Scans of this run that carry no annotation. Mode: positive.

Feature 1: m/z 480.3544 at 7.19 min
ions <- data.frame(mz = c(308.3309, 309.3285, 332.6771, 478.3094, 155.0029, 196.0724, 328.6938, 288.1805, 303.0526, 316.7036, 240.9361, 475.2488, 174.1434, 223.1403, 390.1919, 222.2169, 113.0184, 110.0619, 305.1308, 306.0246, 327.3469, 477.3262),
  h = c(100, 98, 54, 45, 44, 44, 43, 42, 41, 41, 39, 39, 37, 37, 37, 36, 35, 34, 34, 34, 34, 34))

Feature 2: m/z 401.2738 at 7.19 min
ions <- data.frame(mz = c(399.3134, 343.1864, 143.0848, 339.2101, 213.9582, 251.1340, 210.9660, 112.9845, 163.0104, 245.9150, 303.1877, 145.0948, 155.0103, 264.2595, 309.2664, 361.2131, 111.0724, 226.1670, 227.0925, 335.1711, 350.4090, 398.4368),
  h = c(100, 69, 56, 56, 50, 50, 50, 48, 47, 47, 47, 46, 45, 45, 44, 44, 43, 43, 43, 43, 43, 43))

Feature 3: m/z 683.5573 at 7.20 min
ions <- data.frame(mz = c(353.2636, 354.2643, 478.3985, 246.0741, 586.4474, 363.2655, 464.2790, 301.2025, 355.2598, 137.1214, 381.2325, 184.0707, 228.0500, 375.2120, 299.1412, 351.2213, 330.2321, 290.0987, 384.1632, 337.1920, 325.2724, 348.1260),
  h = c(100, 15, 13, 13, 13, 13, 12, 12, 12, 11, 11, 11, 11, 11, 10, 10, 10, 10, 10, 10, 10, 9))

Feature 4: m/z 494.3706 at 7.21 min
ions <- data.frame(mz = c(322.3430, 340.3530, 420.3195, 323.3485, 341.3585, 324.3478, 297.1967, 286.1642, 110.9424, 277.3481, 173.0730, 200.0877, 491.3480, 342.3052, 414.1319, 321.3302, 98.9728, 376.2415, 381.2712, 217.1127, 320.3258, 337.1079),
  h = c(100, 48, 19, 16, 14, 12, 10, 10, 10, 10, 9, 9, 9, 9, 9, 8, 8, 8, 8, 8, 8, 8))

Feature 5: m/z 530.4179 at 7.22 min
ions <- data.frame(mz = c(228.2270, 119.0776, 229.2306, 231.1369, 289.0761, 129.0475, 331.2053, 187.0247, 263.1222, 358.1530, 487.2684, 478.3374, 473.3076, 135.0718, 354.2540, 453.2338, 99.8904, 471.2971, 117.0621, 515.3424, 405.1044, 313.1939),
  h = c(100, 40, 26, 22, 20, 20, 20, 19, 19, 18, 18, 18, 18, 17, 17, 17, 17, 17, 16, 16, 16, 15))

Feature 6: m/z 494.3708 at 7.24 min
ions <- data.frame(mz = c(322.3432, 340.3525, 155.0036, 387.2381, 433.2678, 372.2657, 420.3252, 225.1120, 355.2109, 415.3271, 294.3055, 477.2328, 149.1270, 323.3467, 337.2431, 225.0702, 230.0462, 288.3189, 332.2199, 481.2572, 85.0936, 320.2327),
  h = c(100, 19, 12, 11, 11, 9, 8, 8, 8, 8, 8, 8, 7, 7, 7, 7, 7, 7, 7, 7, 7, 7))

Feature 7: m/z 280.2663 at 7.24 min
ions <- data.frame(mz = c(118.9112, 135.1134, 136.9234, 119.0785, 95.0759, 140.1008, 175.1469, 100.9892, 107.0810, 209.1056, 97.0955, 196.9118, 137.1213, 134.9863, 121.0928, 114.0848, 134.0909, 139.1088, 130.9940, 151.9122, 195.0762, 222.1368),
  h = c(100, 56, 55, 52, 40, 39, 39, 38, 38, 38, 37, 37, 36, 36, 34, 34, 34, 34, 32, 32, 32, 32))

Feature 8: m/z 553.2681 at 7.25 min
ions <- data.frame(mz = c(331.2115, 184.0673, 357.2349, 314.2088, 253.2160, 351.8666, 331.2415, 389.2727, 516.8656, 236.1700, 308.9935, 295.1930, 395.7567, 269.1559, 319.0734, 325.2042, 368.1468, 385.7675, 185.0654, 550.3656, 517.1008, 210.9971),
  h = c(100, 68, 48, 47, 46, 46, 46, 46, 44, 43, 43, 43, 42, 41, 40, 40, 40, 40, 40, 40, 39, 38))

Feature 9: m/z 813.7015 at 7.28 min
ions <- data.frame(mz = c(184.0676, 437.1985, 186.0702, 264.2626, 558.3281, 116.1104, 75.9990, 185.0679, 447.3401, 627.5293, 196.1308, 104.1019, 619.9144, 521.3167, 343.1952, 521.5166, 484.3434, 78.9605, 575.1414, 639.3233, 767.5004, 200.1383),
  h = c(100, 15, 12, 11, 9, 9, 8, 8, 8, 7, 7, 7, 7, 6, 6, 6, 6, 6, 6, 6, 6, 6))

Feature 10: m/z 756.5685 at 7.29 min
ions <- data.frame(mz = c(184.0678, 363.2843, 402.2650, 146.9764, 612.5489, 339.2896, 367.2728, 697.4686, 441.2469, 274.0775, 289.2824, 467.2113, 185.0725, 361.1071, 415.2095, 137.0770, 308.3119, 613.5443, 427.2385, 505.2170, 573.5241, 313.1833),
  h = c(100, 9, 9, 9, 7, 7, 7, 6, 6, 6, 6, 6, 6, 6, 6, 6, 6, 5, 5, 5, 5, 5))

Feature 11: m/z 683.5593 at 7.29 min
ions <- data.frame(mz = c(353.2610, 354.2658, 355.2628, 503.2736, 324.2039, 469.2778, 121.0938, 382.2430, 607.3669, 326.2167, 361.2054, 257.0516, 349.2181, 374.3029, 483.6519, 598.3981, 237.1493, 389.1745, 128.0369, 278.1006, 681.3112, 396.6674),
  h = c(100, 26, 17, 15, 13, 13, 12, 12, 11, 11, 11, 11, 11, 11, 11, 11, 10, 10, 10, 10, 10, 10))

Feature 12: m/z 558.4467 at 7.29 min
ions <- data.frame(mz = c(256.2600, 529.3469, 124.1230, 378.1193, 311.3305, 211.0809, 298.0375, 68.0405, 167.1412, 284.2903, 331.2198, 223.0570, 479.3386, 104.0976, 362.9090, 301.2088, 449.4424, 347.2430, 445.2806, 179.1108, 465.3382, 220.9227),
  h = c(100, 35, 22, 22, 21, 21, 20, 18, 18, 18, 18, 17, 17, 17, 17, 17, 17, 16, 16, 16, 16, 16))

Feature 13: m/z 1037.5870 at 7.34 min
ions <- data.frame(mz = c(401.2660, 659.2803, 406.3147, 660.2902, 402.2632, 397.2329, 714.3565, 706.5559, 719.4544, 199.1376, 659.2104, 413.2458, 375.9021, 399.2178, 663.3749, 429.3014, 653.4305, 842.6089, 399.1440, 415.2421, 677.2980, 861.4125),
  h = c(100, 50, 42, 39, 29, 26, 26, 23, 22, 19, 19, 19, 19, 18, 18, 18, 17, 17, 16, 16, 16, 16))

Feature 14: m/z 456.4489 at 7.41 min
ions <- data.frame(mz = c(283.2570, 200.1968, 212.2388, 98.1068, 295.1800, 296.2337, 376.2455, 454.2638, 319.2189, 165.1410, 276.1202, 141.1579, 437.3857, 182.9415, 239.2405, 282.2802, 356.1941, 112.9909, 349.2257, 438.3307, 283.2873, 435.1500),
  h = c(100, 54, 21, 19, 19, 18, 18, 17, 17, 17, 16, 16, 16, 16, 16, 16, 16, 15, 15, 15, 15, 15))

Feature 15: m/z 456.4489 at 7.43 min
ions <- data.frame(mz = c(283.2577, 200.1982, 284.2559, 174.1459, 228.2032, 201.2009, 313.2081, 349.3744, 254.2016, 388.2451, 221.0174, 254.0018, 433.1436, 156.1320, 233.9768, 116.0998, 218.2047, 305.9828, 153.0497, 192.9508, 116.0012, 167.1413),
  h = c(100, 83, 40, 27, 26, 25, 25, 25, 24, 24, 22, 22, 22, 22, 22, 22, 21, 21, 20, 20, 20, 20))

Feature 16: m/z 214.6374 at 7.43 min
ions <- data.frame(mz = c(130.9936, 167.1027, 135.0533, 156.0624, 127.0012, 169.0734, 211.0521, 115.0816, 184.0950, 115.9797, 131.0601, 173.1123, 199.1264, 149.0105, 157.0831, 159.0868, 168.0685, 112.9845, 186.0872, 167.1953, 188.1256, 167.1593),
  h = c(100, 48, 44, 33, 32, 32, 31, 30, 28, 27, 27, 27, 27, 26, 26, 26, 25, 23, 19, 8, 8, 4))

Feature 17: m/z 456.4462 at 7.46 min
ions <- data.frame(mz = c(200.1956, 283.2579, 456.4422, 218.2015, 294.1802, 453.3479, 145.1186, 169.0422, 371.1071, 180.0011, 331.2183, 268.1448, 115.0452, 164.1477, 201.1954, 256.1624, 102.0838, 333.2359, 269.9756, 255.9841, 154.9359, 219.1695),
  h = c(100, 53, 44, 39, 33, 28, 25, 25, 25, 25, 25, 23, 23, 23, 23, 23, 22, 22, 21, 21, 21, 20))

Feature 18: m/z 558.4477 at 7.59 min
ions <- data.frame(mz = c(256.2594, 257.2635, 465.2387, 392.7781, 302.2115, 296.3056, 174.1977, 555.2681, 214.9896, 540.4222, 429.2849, 198.9760, 283.2102, 207.7670, 305.2593, 183.1729, 313.2750, 342.3150, 502.3568, 387.9589, 523.2448, 281.0281),
  h = c(100, 13, 12, 12, 11, 10, 10, 9, 9, 9, 9, 9, 9, 9, 9, 8, 8, 8, 8, 8, 8, 8))

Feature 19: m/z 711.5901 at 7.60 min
ions <- data.frame(mz = c(381.2940, 353.2639, 382.2984, 354.2693, 379.2784, 184.0687, 337.2671, 355.2650, 110.9047, 364.7724, 154.1074, 288.1737, 221.1564, 550.2736, 431.2506, 358.2208, 106.1071, 217.1039, 321.1412, 432.7793, 656.4650, 359.1671),
  h = c(100, 65, 31, 24, 22, 19, 10, 8, 7, 7, 7, 7, 6, 6, 6, 6, 6, 6, 6, 6, 6, 6))

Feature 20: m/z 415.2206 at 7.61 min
ions <- data.frame(mz = c(331.2049, 153.0492, 313.1973, 295.1913, 172.0563, 107.0437, 331.1184, 141.0208, 270.9901, 159.1119, 326.1988, 339.2237, 379.4359, 182.1242, 196.0807, 155.1391, 221.0558, 185.0843, 317.1640, 346.2168, 369.2317, 96.0855),
  h = c(100, 65, 65, 46, 34, 33, 33, 32, 30, 30, 30, 29, 29, 29, 29, 28, 28, 27, 27, 27, 27, 25))

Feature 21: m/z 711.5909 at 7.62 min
ions <- data.frame(mz = c(381.2936, 353.2636, 184.0695, 379.2784, 354.2659, 337.2693, 382.2939, 185.0707, 552.5187, 709.4554, 364.8902, 382.7489, 350.7479, 478.3287, 496.3528, 550.9205, 204.0829, 456.2078, 446.2300, 465.2310, 159.1395, 420.6679),
  h = c(100, 88, 40, 37, 34, 30, 15, 13, 12, 12, 11, 11, 10, 10, 10, 10, 10, 10, 10, 10, 9, 9))

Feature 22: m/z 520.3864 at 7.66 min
ions <- data.frame(mz = c(348.3606, 366.3701, 350.3667, 349.3630, 446.3340, 98.9751, 311.1938, 502.3620, 313.2891, 518.3595, 245.1522, 342.1900, 361.3456, 269.9269, 184.0680, 270.1002, 155.0065, 247.1521, 279.2832, 456.2037, 125.1225, 154.1742),
  h = c(100, 40, 23, 22, 16, 14, 13, 10, 10, 10, 10, 10, 10, 9, 8, 8, 8, 8, 8, 8, 8, 8))

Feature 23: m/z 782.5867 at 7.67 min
ions <- data.frame(mz = c(184.0678, 185.0681, 603.5428, 146.1103, 436.7743, 779.5328, 337.2761, 410.2705, 421.2372, 144.1640, 389.3029, 619.4047, 404.3041, 452.1884, 267.1654, 723.5060, 145.0996, 566.3535, 723.4601, 173.0155, 541.3362, 724.3617),
  h = c(100, 14, 10, 10, 9, 8, 8, 7, 7, 7, 7, 7, 7, 7, 7, 7, 6, 6, 6, 6, 6, 6))

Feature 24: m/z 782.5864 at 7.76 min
ions <- data.frame(mz = c(184.0676, 185.0708, 723.4896, 586.4327, 164.0560, 549.8609, 384.2293, 442.3174, 501.3117, 406.7999, 366.1377, 426.3156, 437.1789, 478.3460, 124.9979, 323.2267, 392.8647, 438.1889, 249.1609, 389.3161, 416.2885, 468.3430),
  h = c(100, 17, 6, 6, 5, 5, 5, 5, 5, 5, 4, 4, 4, 4, 4, 4, 4, 4, 4, 4, 4, 4))

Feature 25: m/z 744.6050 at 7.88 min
ions <- data.frame(mz = c(184.0686, 605.5516, 603.5347, 382.3012, 185.0710, 606.5480, 381.2921, 186.0722, 383.2974, 204.0822, 536.2317, 375.0430, 552.4075, 183.9716, 280.1221, 428.8323, 325.0828, 435.3252, 504.3553, 545.2346, 604.4152, 473.1786),
  h = c(100, 18, 11, 11, 9, 7, 7, 4, 4, 4, 4, 4, 4, 3, 3, 3, 3, 3, 3, 3, 3, 3))

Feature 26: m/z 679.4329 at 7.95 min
ions <- data.frame(mz = c(184.0690, 581.2415, 660.2809, 423.3326, 266.2361, 637.2897, 187.1172, 381.7827, 513.2781, 676.4191, 226.0802, 339.2862, 164.9032, 397.7739, 341.2226, 288.1756, 297.1041, 336.2355, 638.3480, 362.1552, 418.2760, 146.1079),
  h = c(100, 65, 48, 40, 39, 38, 38, 36, 36, 35, 34, 34, 33, 32, 32, 31, 31, 31, 31, 30, 30, 29))

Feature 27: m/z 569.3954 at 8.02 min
ions <- data.frame(mz = c(277.1734, 279.1881, 327.1551, 329.1730, 328.1610, 528.3444, 234.1413, 176.9827, 278.1776, 527.3503, 331.2110, 330.1755, 280.1921, 104.0999, 244.9588, 509.3216, 428.3084, 429.3796, 223.1729, 426.3132, 427.5059, 400.3054),
  h = c(100, 42, 37, 32, 22, 14, 13, 12, 11, 11, 11, 11, 9, 9, 9, 8, 8, 8, 7, 7, 7, 7))

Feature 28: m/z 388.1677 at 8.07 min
ions <- data.frame(mz = c(147.1093, 365.1395, 189.1591, 161.1299, 119.0814, 331.2162, 367.1435, 356.0889, 324.1430, 329.0725, 376.6611, 345.2069, 357.6561, 355.1959, 134.1024, 245.2851, 300.6950, 321.2018, 148.1204, 235.0553, 289.2249, 312.0823),
  h = c(100, 39, 36, 23, 19, 18, 18, 17, 15, 14, 13, 13, 13, 13, 12, 12, 12, 12, 12, 12, 12, 12))

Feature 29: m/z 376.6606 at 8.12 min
ions <- data.frame(mz = c(341.3036, 147.1147, 133.0960, 217.1363, 267.2699, 343.3061, 356.2560, 199.1321, 245.1634, 267.0744, 365.1295, 95.0760, 155.1888, 285.2783, 365.1679, 262.1712, 132.0872, 275.1261, 244.0529, 265.2437, 331.2200, 323.2146),
  h = c(100, 94, 85, 55, 48, 45, 45, 44, 44, 44, 44, 43, 43, 43, 42, 40, 39, 38, 37, 37, 37, 36))

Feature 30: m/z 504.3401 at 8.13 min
ions <- data.frame(mz = c(444.3116, 236.1280, 445.3115, 332.1802, 359.2397, 336.3305, 450.8948, 392.1979, 487.4004, 77.9894, 220.0554, 262.1293, 501.3166, 225.2017, 210.9568, 237.1252, 267.1622, 190.1234, 306.1709, 385.2715, 97.0553, 195.0708),
  h = c(100, 72, 72, 58, 53, 46, 43, 41, 40, 40, 39, 39, 39, 38, 38, 38, 38, 37, 37, 37, 36, 36))

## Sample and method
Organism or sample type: Homo sapiens
Instrument: maXis
This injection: material: sputum; extract: ethyl acetate then methanol; clinical group: cystic fibrosis
Data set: Old Sputum Longitudinal
Accession: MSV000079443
